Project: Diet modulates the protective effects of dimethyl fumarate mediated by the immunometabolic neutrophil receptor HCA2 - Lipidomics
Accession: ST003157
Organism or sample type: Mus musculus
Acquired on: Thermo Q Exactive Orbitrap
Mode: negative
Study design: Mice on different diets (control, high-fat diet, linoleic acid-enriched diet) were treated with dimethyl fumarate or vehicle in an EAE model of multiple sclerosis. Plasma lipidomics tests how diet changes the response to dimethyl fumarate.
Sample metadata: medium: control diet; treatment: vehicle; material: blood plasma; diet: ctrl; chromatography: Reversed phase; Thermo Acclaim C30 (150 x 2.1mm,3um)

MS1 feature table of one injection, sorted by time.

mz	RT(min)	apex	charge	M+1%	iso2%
708.5473	9.95	4.2e5	-	-	-
1032.5397	9.95	4.1e5	1	53	-
888.6130	9.95	2.4e5	-	-	-
1058.5561	9.95	2.3e5	-	-	-
933.5826	9.95	2.2e5	-	-	-
1100.5267	9.95	2.1e5	-	-	-
1002.5699	9.95	1.4e5	-	-	-
1001.5703	9.95	1.3e5	-	-	-
935.5852	9.95	1.2e5	-	-	-
816.5178	10.01	4.8e5	1	51	-
916.5339	10.01	3.2e5	-	-	-
938.5355	10.01	2.5e5	-	-	-
884.5054	10.01	2.0e5	-	-	-
832.5133	10.01	2.0e5	-	-	-
1006.5223	10.01	1.5e5	-	-	-
984.5198	10.01	1.2e5	-	-	-
726.5465	10.06	3.7e5	1	53	-
873.5510	10.06	2.8e5	-	-	-
672.4989	10.06	1.0e5	-	-	-
948.5563	10.11	7.0e5	1	51	-
1584.1627	10.11	5.8e5	1	96	-
762.5670	10.11	5.3e5	1	43	-
1652.1517	10.11	3.9e5	1	96	-
1656.1469	10.11	3.7e5	-	-	-
1016.5422	10.11	3.5e5	1	59	-
767.5442	10.11	3.2e5	-	-	-
1600.1574	10.11	2.8e5	1	100	57
1596.1585	10.11	2.0e5	1	96	69
1084.5276	10.11	1.8e5	-	-	-
1792.1144	10.11	1.7e5	-	-	-
1860.1068	10.11	1.2e5	1	100	-
1804.1207	10.11	1.2e5	-	-	-
1034.5515	10.11	1.1e5	-	-	-
1020.5394	10.18	7.7e5	-	-	-
974.5726	10.18	5.9e5	1	50	-
1588.1557	10.18	5.4e5	1	97	-
990.5676	10.18	4.4e5	-	-	-
361.1633	10.18	4.2e5	-	-	-
910.5797	10.18	4.1e5	-	-	-
782.5714	10.18	3.7e5	1	45	-
1679.1735	10.18	3.1e5	-	-	-
1626.1733	10.18	3.0e5	1	106	-
1042.5615	10.18	2.8e5	-	-	-
860.6044	10.18	2.4e5	-	-	-
1668.1457	10.18	2.3e5	-	-	-
978.5665	10.18	2.1e5	1	52	-
1156.5141	10.18	2.1e5	-	-	-
1762.1503	10.18	2.1e5	-	-	-
1747.1627	10.18	1.8e5	-	-	-
816.6580	10.18	1.8e5	-	-	-
1736.1365	10.18	1.6e5	-	-	-
1126.5436	10.18	1.4e5	-	-	-
1759.1600	10.18	1.2e5	-	-	-
1814.1432	10.18	1.2e5	1	111	-
992.5769	10.18	8.2e4	-	-	-
664.3291	10.22	7.5e5	-	-	-
774.5331	10.22	7.2e5	1	50	-
293.1758	10.22	4.8e5	-	-	-
619.3310	10.22	4.5e5	-	-	-
1662.1685	10.28	6.1e5	1	75	-
1718.1625	10.28	4.1e5	1	129	-
808.5496	10.28	2.8e5	-	-	-
1756.1748	10.28	2.6e5	1	106	-
1786.1476	10.28	2.0e5	1	135	-
972.5943	10.28	1.9e5	-	-	-
1733.1545	10.28	1.4e5	-	-	-
1744.1734	10.28	1.2e5	-	-	-
1716.1953	10.34	7.3e5	-	-	-
1688.1843	10.34	4.9e5	1	112	71
1623.1780	10.34	4.8e5	-	-	-
895.5806	10.34	4.3e5	-	-	-
1677.1847	10.34	4.0e5	-	-	-
960.5943	10.34	4.0e5	-	-	-
1784.1835	10.34	2.7e5	-	-	-
1789.1385	10.34	2.7e5	-	-	-
1648.1895	10.34	2.6e5	-	-	-
1745.1673	10.34	2.6e5	-	-	-
1857.1214	10.34	1.8e5	-	-	-
2504.7117	10.34	8.9e4	-	-	-
2446.7392	10.40	7.4e5	-	-	-
536.5048	10.40	7.2e5	-	-	-
728.5605	10.40	6.9e5	1	41	-
955.5551	10.40	5.2e5	1	54	-
2514.7254	10.40	4.8e5	-	-	-
1748.1268	10.40	4.6e5	1	104	66
2471.7493	10.40	3.1e5	-	-	-
2346.7066	10.40	2.7e5	-	-	-
877.6479	10.40	1.9e5	-	-	-
1774.1424	10.47	5.1e5	1	99	-
892.5344	10.47	5.0e5	-	-	-
1675.1145	10.47	4.0e5	-	-	-
1558.1117	10.47	1.8e5	1	108	-
728.5243	10.54	7.7e5	-	-	-
2397.7317	10.54	6.9e5	1	157	-
1584.1196	10.54	5.8e5	1	103	63
1536.1808	10.54	5.2e5	-	-	-
1647.1497	10.54	5.2e5	1	90	-
1548.1550	10.54	3.3e5	1	82	-
2367.7013	10.54	3.3e5	-	-	-
1575.1737	10.54	2.1e5	-	-	-
